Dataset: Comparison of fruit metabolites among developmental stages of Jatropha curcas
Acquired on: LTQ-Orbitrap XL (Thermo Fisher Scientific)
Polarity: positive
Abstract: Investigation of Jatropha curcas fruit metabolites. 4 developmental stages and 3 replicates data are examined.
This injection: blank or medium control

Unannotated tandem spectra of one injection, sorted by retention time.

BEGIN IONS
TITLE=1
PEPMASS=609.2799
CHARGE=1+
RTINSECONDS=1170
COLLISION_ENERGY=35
195.0951 23
236.1279 8
365.2380 9
366.2230 14
368.2593 9
369.2352 9
397.1990 85
398.3405 100
436.2443 12
437.2175 12
448.1913 86
449.2393 97
577.4521 12
578.3172 34
END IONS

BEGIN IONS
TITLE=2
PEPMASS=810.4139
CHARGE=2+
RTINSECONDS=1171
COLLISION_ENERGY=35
666.0900 12
679.7791 23
680.5198 28
722.3957 8
723.1753 7
736.6100 100
737.5549 17
788.0585 13
793.6687 6
802.0164 11
1065.4639 8
1164.4934 17
1165.4814 12
1221.5002 8
END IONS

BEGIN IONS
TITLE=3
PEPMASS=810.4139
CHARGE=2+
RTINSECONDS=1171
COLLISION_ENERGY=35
666.0713 17
680.0734 74
681.0704 19
722.6608 17
736.3465 94
737.0778 100
787.7753 14
788.5323 15
801.7723 39
802.4745 14
1065.3870 13
1164.5002 31
1165.5393 21
1221.4729 11
END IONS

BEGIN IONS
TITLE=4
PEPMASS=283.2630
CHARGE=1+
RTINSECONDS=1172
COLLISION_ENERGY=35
95.0783 25
107.0867 5
121.0895 11
123.1498 9
135.0835 21
149.1474 19
151.1487 7
163.1965 8
165.1413 5
169.0447 6
177.1473 6
247.2401 49
265.2172 100
266.9972 10
END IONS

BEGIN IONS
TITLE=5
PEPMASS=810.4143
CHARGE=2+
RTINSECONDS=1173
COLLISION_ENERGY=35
666.0444 12
680.0377 46
681.0252 9
722.5851 11
736.6115 100
737.6078 14
788.0635 14
793.6187 7
801.8362 15
1065.3334 7
1066.4578 5
1164.5203 17
1165.4922 12
1221.5581 9
END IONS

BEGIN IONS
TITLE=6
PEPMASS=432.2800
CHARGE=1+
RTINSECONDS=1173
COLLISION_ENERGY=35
415.1286 100
416.1361 7
END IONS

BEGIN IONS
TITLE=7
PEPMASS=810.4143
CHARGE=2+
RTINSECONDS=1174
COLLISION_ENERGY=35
665.8928 13
680.0921 85
681.0081 18
722.4128 12
736.2889 100
736.9212 78
737.5761 33
788.0872 30
801.5193 13
802.1712 45
1065.4072 16
1164.4738 30
1165.5076 20
1221.4822 14
END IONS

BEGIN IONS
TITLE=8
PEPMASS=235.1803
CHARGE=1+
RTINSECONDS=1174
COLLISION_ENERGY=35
86.0663 61
87.0942 22
151.0782 13
166.0471 100
221.1530 4
END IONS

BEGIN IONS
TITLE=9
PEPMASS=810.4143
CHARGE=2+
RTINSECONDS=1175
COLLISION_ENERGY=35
666.1120 12
680.0788 52
681.1666 10
722.3647 7
723.1036 8
736.5757 100
737.5782 17
787.8723 9
801.8792 15
1065.4648 8
1164.4668 17
1165.5874 12
1221.4794 7
1222.4796 6
END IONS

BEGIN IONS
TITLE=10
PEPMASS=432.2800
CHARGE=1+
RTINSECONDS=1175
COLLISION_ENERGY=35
415.1897 100
416.1656 3
END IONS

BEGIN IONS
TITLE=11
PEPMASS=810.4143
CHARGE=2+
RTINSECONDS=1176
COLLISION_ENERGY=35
666.0811 21
680.0730 76
681.1222 13
723.0499 11
736.3030 84
737.1021 100
787.7785 16
788.5693 15
801.7585 38
802.4811 13
1065.3958 12
1164.4432 27
1165.4735 18
1221.5190 13
END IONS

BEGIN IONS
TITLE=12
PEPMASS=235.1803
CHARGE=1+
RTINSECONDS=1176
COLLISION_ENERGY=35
86.0600 67
87.0744 25
151.0623 13
166.0794 100
221.1292 3
END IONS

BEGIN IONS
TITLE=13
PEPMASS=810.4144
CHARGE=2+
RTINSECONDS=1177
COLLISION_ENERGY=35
666.0887 12
680.0685 48
681.1511 9
722.5991 13
736.6467 100
737.5652 17
787.9335 7
788.5783 8
793.2963 6
801.7504 12
1065.3962 7
1164.4655 18
1165.4972 12
1221.5325 7
END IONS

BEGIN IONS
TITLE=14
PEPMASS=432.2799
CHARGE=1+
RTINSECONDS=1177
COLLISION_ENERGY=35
415.1592 100
416.1346 7
END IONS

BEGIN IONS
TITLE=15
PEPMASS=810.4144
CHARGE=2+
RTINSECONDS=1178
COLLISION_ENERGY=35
666.4353 9
680.0350 52
681.0504 11
722.6109 12
736.5791 100
737.5334 21
787.8387 9
788.6011 11
801.7773 28
802.5770 8
1065.3928 8
1164.4882 19
1165.5326 12
1221.5386 7
END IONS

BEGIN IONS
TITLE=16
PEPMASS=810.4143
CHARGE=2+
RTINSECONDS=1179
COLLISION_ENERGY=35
666.0629 12
679.8125 29
680.6196 33
722.6137 11
736.5707 100
737.5524 20
787.7914 8
788.5858 10
793.6839 6
802.0117 14
1065.4387 9
1164.5229 22
1165.5393 11
1221.5239 9
END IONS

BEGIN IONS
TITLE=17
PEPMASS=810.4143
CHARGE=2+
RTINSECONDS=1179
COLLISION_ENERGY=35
665.8549 7
666.5906 11
679.8196 35
680.5076 43
723.0174 16
736.3824 86
737.1472 100
788.1198 23
801.8281 39
802.5623 12
1065.4902 10
1164.5477 29
1165.5149 17
1221.5062 10
END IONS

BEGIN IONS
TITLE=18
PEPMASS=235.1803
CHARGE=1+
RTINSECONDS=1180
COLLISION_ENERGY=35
86.0333 100
87.0643 6
151.0434 4
166.1178 25
219.1526 3
221.0322 6
END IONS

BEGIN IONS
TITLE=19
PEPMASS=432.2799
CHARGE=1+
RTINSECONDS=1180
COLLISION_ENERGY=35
415.1330 100
END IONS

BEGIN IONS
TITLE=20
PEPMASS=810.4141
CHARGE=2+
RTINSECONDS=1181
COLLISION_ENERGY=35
666.1058 13
680.0430 44
681.0427 12
722.6639 13
736.5590 100
737.6393 21
788.1788 18
793.2484 6
802.0962 11
1065.4447 6
1066.4736 5
1164.4788 19
1165.5138 11
1221.5215 7
END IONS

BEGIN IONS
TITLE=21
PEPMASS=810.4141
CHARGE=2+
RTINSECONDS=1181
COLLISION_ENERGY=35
665.8508 7
666.5861 8
679.7913 32
680.5783 29
722.5644 12
736.6121 100
737.5967 19
788.0822 16
801.9885 35
1065.4327 9
1164.4675 15
1165.6260 15
1221.4700 8
1222.4163 6
END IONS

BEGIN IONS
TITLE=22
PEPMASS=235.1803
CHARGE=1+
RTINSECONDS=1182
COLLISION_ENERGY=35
86.0645 100
87.0410 5
151.1184 4
166.0966 25
167.1939 3
219.1181 5
220.9675 6
END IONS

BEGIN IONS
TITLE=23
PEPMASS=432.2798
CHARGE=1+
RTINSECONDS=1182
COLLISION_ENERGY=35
415.0902 100
END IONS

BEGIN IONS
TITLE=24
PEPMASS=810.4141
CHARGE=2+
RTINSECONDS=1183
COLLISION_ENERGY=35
665.9005 8
666.5483 8
680.0411 49
680.9839 8
722.6358 12
736.5910 100
737.5308 21
787.8187 10
788.6171 7
793.4666 7
801.9344 15
1065.4258 7
1164.4954 19
1165.5311 12
END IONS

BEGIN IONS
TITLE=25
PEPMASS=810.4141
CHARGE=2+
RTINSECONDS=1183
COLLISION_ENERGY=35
666.0579 19
680.0685 75
681.0657 17
722.6443 21
736.4186 100
737.1285 89
788.0383 26
793.6146 9
801.9142 44
1065.4188 12
1164.4885 25
1165.4723 18
1221.4353 11
1222.5514 9
END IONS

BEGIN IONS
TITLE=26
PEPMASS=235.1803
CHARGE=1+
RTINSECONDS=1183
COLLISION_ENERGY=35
86.0759 100
87.0671 7
151.1338 4
166.1121 25
219.0471 3
221.1225 5
END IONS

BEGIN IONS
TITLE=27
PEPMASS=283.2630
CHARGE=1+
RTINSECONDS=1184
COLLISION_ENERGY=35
95.1305 20
109.1341 15
121.1339 12
123.1463 8
135.1190 20
149.0999 12
151.0654 7
163.1289 7
169.0703 5
177.2142 9
191.1816 5
247.1778 44
265.1521 100
267.1189 7
END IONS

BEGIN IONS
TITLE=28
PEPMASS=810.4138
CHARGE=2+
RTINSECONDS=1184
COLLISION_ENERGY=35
665.8712 13
679.8653 55
680.5334 42
722.6520 26
736.3181 100
737.0730 95
787.7911 12
788.5143 16
793.6313 10
801.7481 21
1065.4779 15
1164.4807 33
1165.4590 21
1221.4778 12
END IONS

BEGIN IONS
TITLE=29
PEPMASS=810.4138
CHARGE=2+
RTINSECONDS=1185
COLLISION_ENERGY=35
666.1330 23
679.8693 58
680.6241 59
723.0877 15
736.3316 100
736.9647 81
737.6347 40
788.0838 30
793.5500 13
801.8389 37
1065.4910 14
1164.5642 35
1165.5244 21
1221.5471 14
END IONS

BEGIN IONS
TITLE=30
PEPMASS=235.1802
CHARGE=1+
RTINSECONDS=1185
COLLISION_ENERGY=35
86.0745 100
87.0717 5
151.0490 3
166.0483 24
167.1914 2
219.0735 3
221.0827 5
END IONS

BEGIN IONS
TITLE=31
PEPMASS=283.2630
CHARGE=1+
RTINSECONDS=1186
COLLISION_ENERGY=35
95.0230 24
109.1009 16
121.0661 12
123.1313 7
135.1633 21
137.1411 6
149.1943 11
151.0722 6
163.1570 8
165.1306 8
177.1409 5
247.2694 45
265.2422 100
267.0649 8
END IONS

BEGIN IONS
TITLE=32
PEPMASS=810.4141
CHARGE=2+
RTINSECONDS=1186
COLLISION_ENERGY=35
666.0333 12
680.0449 43
681.0211 10
722.6181 16
736.5678 100
737.5005 18
788.0034 15
793.6580 6
801.8190 10
1065.4163 7
1164.4640 19
1165.5361 12
1221.5269 6
1222.5063 7
END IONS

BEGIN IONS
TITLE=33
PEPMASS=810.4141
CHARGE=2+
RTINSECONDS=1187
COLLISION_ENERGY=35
666.0557 19
679.8851 48
680.5425 40
722.6399 21
736.3248 92
737.0313 100
738.0557 10
788.0829 28
801.9321 55
1065.4050 11
1066.4199 8
1164.4573 32
1165.5938 21
1221.4907 13
END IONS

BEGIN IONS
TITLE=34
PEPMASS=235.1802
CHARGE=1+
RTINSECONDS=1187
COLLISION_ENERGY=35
86.0564 100
151.0668 4
166.1051 25
167.1327 3
219.1292 3
221.0012 5
END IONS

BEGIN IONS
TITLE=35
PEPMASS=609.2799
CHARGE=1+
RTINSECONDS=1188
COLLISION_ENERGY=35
195.0768 23
236.1842 9
365.1422 10
366.2129 14
368.3479 10
369.2222 9
397.2382 77
398.2825 92
436.0361 17
437.2284 14
448.2563 90
449.2415 100
577.1873 8
578.2448 33
END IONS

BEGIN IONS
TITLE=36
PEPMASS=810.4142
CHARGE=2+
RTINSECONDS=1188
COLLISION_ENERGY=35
666.0723 11
680.0472 51
681.0358 11
722.5952 12
736.5558 100
737.5223 23
787.8604 10
788.7100 7
793.5009 6
801.9404 16
1065.4415 7
1164.4498 17
1165.5024 12
1221.4596 8
END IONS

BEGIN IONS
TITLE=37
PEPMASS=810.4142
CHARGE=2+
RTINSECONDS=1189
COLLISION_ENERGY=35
666.5980 17
679.7834 40
680.4125 39
681.2244 16
723.1632 14
736.3154 100
737.1555 100
788.0105 26
801.8026 44
802.6584 13
1065.4313 13
1164.4812 27
1165.5632 20
1221.4755 12
END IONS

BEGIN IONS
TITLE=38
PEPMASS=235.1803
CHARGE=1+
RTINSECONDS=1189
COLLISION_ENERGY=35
86.0402 100
87.0574 6
151.1372 4
166.1184 26
167.1586 2
218.9938 4
221.0165 6
END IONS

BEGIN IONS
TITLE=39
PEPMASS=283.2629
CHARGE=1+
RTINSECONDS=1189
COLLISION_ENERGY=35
95.0634 26
109.0549 16
121.1105 10
123.1462 7
135.1729 22
149.1673 18
151.1074 5
155.0707 6
163.1189 8
165.1696 7
177.1715 8
247.1898 53
265.1698 100
266.9827 13
END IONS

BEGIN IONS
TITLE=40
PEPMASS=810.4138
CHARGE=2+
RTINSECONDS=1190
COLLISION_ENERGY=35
666.1418 25
680.0959 90
681.0938 20
722.6060 24
736.3813 95
737.0481 100
788.0358 29
793.2573 13
802.1150 23
1065.3972 15
1066.4642 10
1164.4962 36
1165.4713 22
1221.5083 12
END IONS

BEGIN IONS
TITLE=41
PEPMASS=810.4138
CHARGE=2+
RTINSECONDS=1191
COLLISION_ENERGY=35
666.1930 16
679.8609 45
680.5920 48
722.6529 15
736.3398 86
737.1347 100
787.8968 13
788.5855 14
801.8162 41
802.4998 11
1065.4023 15
1164.5166 29
1165.4785 21
1221.4751 14
END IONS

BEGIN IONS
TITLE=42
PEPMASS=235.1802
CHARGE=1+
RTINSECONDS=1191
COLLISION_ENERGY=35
86.0546 100
151.1140 3
166.0305 27
167.1807 3
219.0449 4
221.1374 5
END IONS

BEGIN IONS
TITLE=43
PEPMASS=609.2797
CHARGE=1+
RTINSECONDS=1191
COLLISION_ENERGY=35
195.0635 17
236.1733 8
365.2862 8
366.2131 13
368.2460 9
369.2665 9
397.3541 73
398.2710 92
436.1570 12
437.2993 12
448.1808 65
449.2200 100
577.2187 7
578.3057 42
END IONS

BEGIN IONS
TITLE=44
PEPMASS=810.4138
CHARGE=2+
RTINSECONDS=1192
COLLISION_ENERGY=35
666.0687 22
679.8188 54
680.5653 45
722.4076 12
723.2669 14
736.3068 95
737.0174 100
788.1169 27
793.2745 11
801.7495 27
1065.4225 16
1164.4904 28
1165.4667 20
1221.4651 13
END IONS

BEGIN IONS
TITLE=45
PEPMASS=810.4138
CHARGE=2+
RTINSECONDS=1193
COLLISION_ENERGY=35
666.1312 21
680.0638 72
680.9268 15
722.5955 20
736.3930 100
737.2556 93
788.1022 25
793.2612 8
801.9363 59
1065.5347 14
1164.4878 34
1165.4760 18
1221.5538 11
1222.5425 9
END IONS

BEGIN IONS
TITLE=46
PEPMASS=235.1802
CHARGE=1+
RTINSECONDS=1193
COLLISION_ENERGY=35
86.0268 100
151.1267 4
166.0447 28
167.0951 2
219.1683 3
221.0359 7
END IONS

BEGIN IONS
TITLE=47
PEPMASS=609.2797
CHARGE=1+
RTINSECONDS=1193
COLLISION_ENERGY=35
195.0871 19
236.2354 11
365.2833 11
366.2305 14
368.2238 11
369.2548 11
397.1778 76
398.2090 100
436.2267 13
437.2533 14
448.1977 84
449.2242 98
577.4277 15
578.3917 32
END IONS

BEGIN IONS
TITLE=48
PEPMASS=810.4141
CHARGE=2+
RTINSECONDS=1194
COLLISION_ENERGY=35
665.8264 11
666.5311 15
679.7878 39
680.5718 49
722.3868 11
723.1146 17
736.2960 92
737.1092 100
787.8193 14
788.5591 15
801.9100 22
1164.4504 33
1165.5056 21
1221.4818 11
END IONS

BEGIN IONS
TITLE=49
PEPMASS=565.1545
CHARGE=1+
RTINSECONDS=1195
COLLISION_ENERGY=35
427.0850 9
445.1122 8
457.1093 7
469.0994 7
481.0578 5
499.0583 18
500.1046 3
511.1202 12
512.2005 2
529.0795 24
530.2192 5
547.0882 100
548.1593 20
END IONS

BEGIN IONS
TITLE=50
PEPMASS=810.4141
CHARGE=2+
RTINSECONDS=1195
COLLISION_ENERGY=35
666.0974 23
679.8365 45
680.4916 49
722.3889 11
723.1377 14
736.3807 100
737.0832 97
788.0766 29
793.5351 9
802.0814 40
1065.3911 12
1164.4976 30
1165.5093 20
1221.4463 14
END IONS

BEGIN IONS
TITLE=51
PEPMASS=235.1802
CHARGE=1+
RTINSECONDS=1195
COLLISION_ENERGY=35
86.0740 66
87.0989 22
151.0630 12
166.0839 100
221.2814 3
END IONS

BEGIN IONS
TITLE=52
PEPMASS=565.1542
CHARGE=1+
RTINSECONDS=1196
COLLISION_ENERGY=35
427.1280 10
445.0716 10
457.1279 6
469.0911 6
481.0851 5
499.0610 18
500.1913 5
511.1160 12
512.1335 3
529.0823 25
530.0916 6
547.0829 100
548.1065 20
END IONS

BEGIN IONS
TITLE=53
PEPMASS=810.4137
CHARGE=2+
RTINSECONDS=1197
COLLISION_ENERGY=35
666.0309 10
679.8104 25
680.4258 24
681.0630 9
722.4423 8
723.1754 7
736.5591 100
737.5826 22
788.1312 17
801.7988 27
802.5294 8
1065.4287 8
1164.4293 17
1165.5305 12
END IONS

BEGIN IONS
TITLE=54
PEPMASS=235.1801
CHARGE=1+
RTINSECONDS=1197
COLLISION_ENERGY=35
86.0772 46
151.0868 14
166.0545 100
221.2135 3
END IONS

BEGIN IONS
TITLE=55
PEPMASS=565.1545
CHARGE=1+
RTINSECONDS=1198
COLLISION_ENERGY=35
427.0582 10
428.2090 2
445.1091 9
457.0813 6
469.0952 6
481.0850 6
499.1016 18
500.0905 4
511.0707 12
512.2040 3
529.0687 26
530.1752 6
547.0529 100
548.0479 19
END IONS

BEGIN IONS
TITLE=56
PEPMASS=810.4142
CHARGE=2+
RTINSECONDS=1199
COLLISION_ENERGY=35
666.1457 12
680.3281 51
722.6890 12
736.6175 100
737.4864 12
738.1640 5
788.1110 14
793.6733 6
802.1092 27
1065.4940 7
1164.5237 17
1165.5300 10
1221.5262 6
1222.5598 5
END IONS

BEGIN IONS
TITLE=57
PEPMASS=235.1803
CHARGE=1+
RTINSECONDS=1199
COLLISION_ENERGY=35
86.0525 73
87.0724 21
151.0233 13
166.0969 100
221.2008 3
END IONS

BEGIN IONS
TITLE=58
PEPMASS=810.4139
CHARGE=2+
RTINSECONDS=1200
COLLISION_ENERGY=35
666.0999 13
680.0656 48
681.0213 10
722.6044 12
736.5844 100
737.5288 23
788.0778 18
793.2819 7
801.8898 16
1065.4026 7
1164.4948 18
1165.5847 12
1221.5010 8
1222.5417 5
END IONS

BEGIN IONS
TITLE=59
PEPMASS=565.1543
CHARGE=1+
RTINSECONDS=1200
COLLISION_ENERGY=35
427.1397 11
445.1283 9
457.0817 6
469.0934 6
481.1230 7
499.0681 19
500.1800 4
511.1187 13
512.1935 4
529.0301 27
530.0803 6
547.0189 100
548.0844 19
549.1027 3
END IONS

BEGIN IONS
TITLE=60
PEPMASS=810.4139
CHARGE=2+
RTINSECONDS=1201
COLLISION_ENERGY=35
666.0674 24
679.8906 54
680.5734 44
722.4592 12
723.1382 12
736.3618 100
737.0832 100
788.0904 25
793.6584 11
801.7538 39
1065.4225 13
1164.4686 33
1165.4771 19
1221.5262 13
END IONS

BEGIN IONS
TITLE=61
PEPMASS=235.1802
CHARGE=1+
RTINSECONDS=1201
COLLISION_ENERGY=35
86.0592 62
87.0835 23
151.0654 12
166.0338 100
221.1781 3
END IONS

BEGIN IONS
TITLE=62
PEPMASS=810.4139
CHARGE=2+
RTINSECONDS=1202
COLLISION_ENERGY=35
665.8591 6
666.5759 7
680.0244 49
681.0518 11
722.6055 15
736.5878 100
737.5915 15
787.8813 10
793.1671 6
802.1033 8
1065.3696 9
1164.4773 19
1165.5607 11
1221.5077 6
END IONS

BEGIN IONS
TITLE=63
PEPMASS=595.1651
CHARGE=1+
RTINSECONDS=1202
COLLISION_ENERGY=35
329.1428 4
383.0605 3
431.0861 14
432.1088 2
433.1641 3
449.0553 100
450.0917 12
END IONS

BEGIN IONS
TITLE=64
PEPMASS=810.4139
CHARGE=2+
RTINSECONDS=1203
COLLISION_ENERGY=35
665.8428 7
666.6214 8
680.0710 49
681.0543 12
722.6382 12
736.5659 100
737.5152 23
787.8085 12
793.5220 6
801.8989 29
1065.4207 8
1164.4216 20
1165.4790 12
1221.4890 7
END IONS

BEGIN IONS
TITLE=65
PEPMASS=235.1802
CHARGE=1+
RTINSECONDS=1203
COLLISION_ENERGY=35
86.0618 66
87.0694 26
151.0628 14
166.1042 100
221.1049 4
END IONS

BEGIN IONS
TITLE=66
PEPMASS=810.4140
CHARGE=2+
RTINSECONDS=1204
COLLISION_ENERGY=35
665.8446 11
666.5800 12
679.7893 45
680.4118 38
681.1713 16
722.3155 10
736.3942 100
737.0500 74
788.1619 23
801.9907 22
1065.4265 13
1164.4089 27
1165.4307 21
1221.4653 13
END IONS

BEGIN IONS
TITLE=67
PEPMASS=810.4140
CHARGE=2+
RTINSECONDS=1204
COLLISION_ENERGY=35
665.7762 7
680.0308 53
681.0067 12
722.5818 13
736.5887 100
737.4243 19
738.0551 7
787.8531 8
788.4811 10
801.8151 29
802.5589 8
1065.3544 8
1164.4703 19
1165.4993 10
END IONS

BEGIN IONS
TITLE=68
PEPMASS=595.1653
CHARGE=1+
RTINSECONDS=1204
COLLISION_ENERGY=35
329.0956 4
383.0677 3
431.0590 14
432.0642 3
433.1333 5
449.0161 100
450.0617 11
577.0399 3
END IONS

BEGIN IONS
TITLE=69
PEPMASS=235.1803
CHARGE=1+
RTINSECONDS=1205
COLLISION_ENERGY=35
86.0856 68
87.0928 24
151.0003 12
166.0330 100
221.1883 3
END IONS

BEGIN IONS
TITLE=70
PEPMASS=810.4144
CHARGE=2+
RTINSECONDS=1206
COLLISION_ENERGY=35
665.8917 13
666.5610 13
679.7731 43
680.6035 53
722.7040 19
736.3267 100
737.1405 95
787.8094 16
788.5908 13
793.1823 11
801.8348 23
1065.4602 14
1164.4797 30
1165.5245 17
END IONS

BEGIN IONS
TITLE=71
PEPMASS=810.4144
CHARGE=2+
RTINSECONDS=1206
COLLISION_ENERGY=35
666.1187 21
679.8395 49
680.4755 48
722.5933 22
736.3603 100
737.0848 98
738.0840 11
788.0900 28
801.7866 50
802.5519 11
1065.4796 13
1164.5094 29
1165.5515 18
1221.5002 11
END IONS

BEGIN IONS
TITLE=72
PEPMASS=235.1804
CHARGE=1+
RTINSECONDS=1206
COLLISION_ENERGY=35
86.0628 100
87.0774 5
150.9969 5
166.0907 26
167.2162 3
219.1431 4
221.0980 6
END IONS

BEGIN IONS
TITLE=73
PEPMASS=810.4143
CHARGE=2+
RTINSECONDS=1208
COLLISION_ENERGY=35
666.0485 15
679.8646 33
680.5585 26
722.5898 13
736.5555 100
737.5540 24
788.0895 20
793.0338 6
801.7056 17
1065.3979 7
1164.4482 21
1165.5569 14
1221.5538 7
1222.4546 7
END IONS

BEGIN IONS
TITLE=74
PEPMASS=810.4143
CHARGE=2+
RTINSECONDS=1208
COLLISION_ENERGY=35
666.0620 13
680.0638 52
681.0696 13
722.5838 14
736.5489 100
737.5918 25
787.8932 12
788.6013 8
793.1707 5
802.1198 33
1065.4476 8
1164.4584 18
1165.4875 10
1221.5018 8
END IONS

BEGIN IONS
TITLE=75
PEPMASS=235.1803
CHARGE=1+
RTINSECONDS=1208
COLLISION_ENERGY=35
86.0807 100
87.0923 6
150.9891 4
166.0706 26
167.1747 2
218.9858 3
220.9872 6
END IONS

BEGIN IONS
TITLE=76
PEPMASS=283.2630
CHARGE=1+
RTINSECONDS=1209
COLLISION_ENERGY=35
95.0676 24
97.1325 6
109.0956 16
123.1021 10
135.1212 19
137.1552 7
149.1474 17
151.1766 6
163.1757 9
165.1450 6
177.1200 5
247.2355 47
265.1358 100
267.1355 8
END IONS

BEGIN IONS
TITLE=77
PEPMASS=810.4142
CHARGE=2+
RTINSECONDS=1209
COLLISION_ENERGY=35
665.8198 12
666.5438 14
679.8636 54
680.5158 42
723.0286 16
736.3038 93
737.0136 100
788.1166 26
793.6023 10
801.7316 24
1065.4298 15
1164.4866 32
1165.4623 19
1221.4479 12
END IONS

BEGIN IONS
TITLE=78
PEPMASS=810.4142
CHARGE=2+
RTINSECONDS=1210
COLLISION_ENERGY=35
665.8699 10
666.5021 13
680.0757 81
680.8962 12
722.6714 17
736.3449 100
737.0622 96
787.8506 13
788.4581 12
801.8843 57
1065.4075 14
1164.4937 28
1165.5006 20
1221.4988 13
END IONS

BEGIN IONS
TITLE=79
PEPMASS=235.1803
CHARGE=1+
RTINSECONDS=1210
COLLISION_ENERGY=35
86.0623 100
151.1592 4
166.0624 30
167.0742 3
219.2349 3
221.1394 5
END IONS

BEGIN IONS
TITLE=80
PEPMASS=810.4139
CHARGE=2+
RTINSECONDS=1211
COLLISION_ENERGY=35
666.0269 11
680.0674 47
681.0601 10
722.6536 12
736.5959 100
737.4678 12
787.8080 8
788.5942 10
793.6777 6
801.8776 11
1065.4019 8
1164.4551 18
1165.4928 10
1221.5000 8
END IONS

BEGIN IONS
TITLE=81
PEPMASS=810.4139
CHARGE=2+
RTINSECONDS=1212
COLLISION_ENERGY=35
665.7863 7
666.6140 7
679.7534 26
680.6112 32
722.7127 13
736.5571 100
737.6266 25
788.0817 17
801.9761 30
1065.4349 8
1164.4922 18
1165.3967 12
1221.5459 8
1222.5558 6
END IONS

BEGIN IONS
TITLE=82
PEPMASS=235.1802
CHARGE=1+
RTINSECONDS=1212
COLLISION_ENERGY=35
86.0294 100
87.0689 6
151.1943 4
166.0613 28
167.0627 2
219.0930 2
220.9897 6
END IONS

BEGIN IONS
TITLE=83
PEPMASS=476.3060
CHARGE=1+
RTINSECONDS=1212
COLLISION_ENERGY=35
459.1601 100
END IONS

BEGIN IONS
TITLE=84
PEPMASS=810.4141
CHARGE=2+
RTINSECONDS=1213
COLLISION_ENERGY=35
666.6670 8
680.0529 51
681.0797 11
722.6126 14
736.5507 100
737.5285 21
787.8293 9
788.5630 10
793.5649 8
801.7286 14
1065.4047 8
1164.5300 16
1165.5082 12
1221.5143 8
END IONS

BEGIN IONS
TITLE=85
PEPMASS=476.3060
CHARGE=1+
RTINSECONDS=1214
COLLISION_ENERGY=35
459.1237 100
460.1856 16
END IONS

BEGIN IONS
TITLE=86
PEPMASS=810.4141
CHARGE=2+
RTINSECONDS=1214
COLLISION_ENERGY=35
665.9269 9
680.0872 47
681.1134 12
722.6537 13
736.6265 100
737.6028 18
788.0911 16
793.6777 5
801.8026 26
802.5124 7
1065.4304 7
1164.4124 18
1165.4781 11
1221.5177 7
END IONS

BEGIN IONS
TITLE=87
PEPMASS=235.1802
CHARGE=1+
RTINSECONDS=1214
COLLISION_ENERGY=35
86.0556 56
87.0935 21
151.1079 11
166.0386 100
221.0361 4
END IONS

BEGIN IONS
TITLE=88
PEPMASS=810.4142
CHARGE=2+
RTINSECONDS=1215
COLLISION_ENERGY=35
666.0623 13
680.0309 52
681.0089 11
722.5845 14
736.5628 100
737.5781 20
787.8170 8
788.5054 10
793.5818 6
801.7703 14
1065.3551 8
1164.4927 19
1165.4561 10
1221.4557 7
END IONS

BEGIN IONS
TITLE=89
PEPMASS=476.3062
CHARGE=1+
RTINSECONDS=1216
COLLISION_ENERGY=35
459.1266 100
460.1798 15
END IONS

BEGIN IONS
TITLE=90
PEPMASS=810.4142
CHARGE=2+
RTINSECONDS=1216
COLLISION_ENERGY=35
666.0928 12
679.7885 24
680.4973 28
722.3303 6
723.0950 8
736.5984 100
737.6069 18
788.0668 14
793.4792 6
801.9149 33
1065.4020 7
1164.4363 18
1165.4858 10
1221.4443 6
END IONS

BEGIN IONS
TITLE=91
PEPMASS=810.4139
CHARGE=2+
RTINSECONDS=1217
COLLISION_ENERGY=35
666.0336 20
680.0700 77
681.0519 12
722.3605 13
723.1860 16
736.3097 100
737.1420 90
788.0274 20
793.1534 10
801.6899 20
1065.4585 13
1164.4495 28
1165.4756 16
1221.4669 10
END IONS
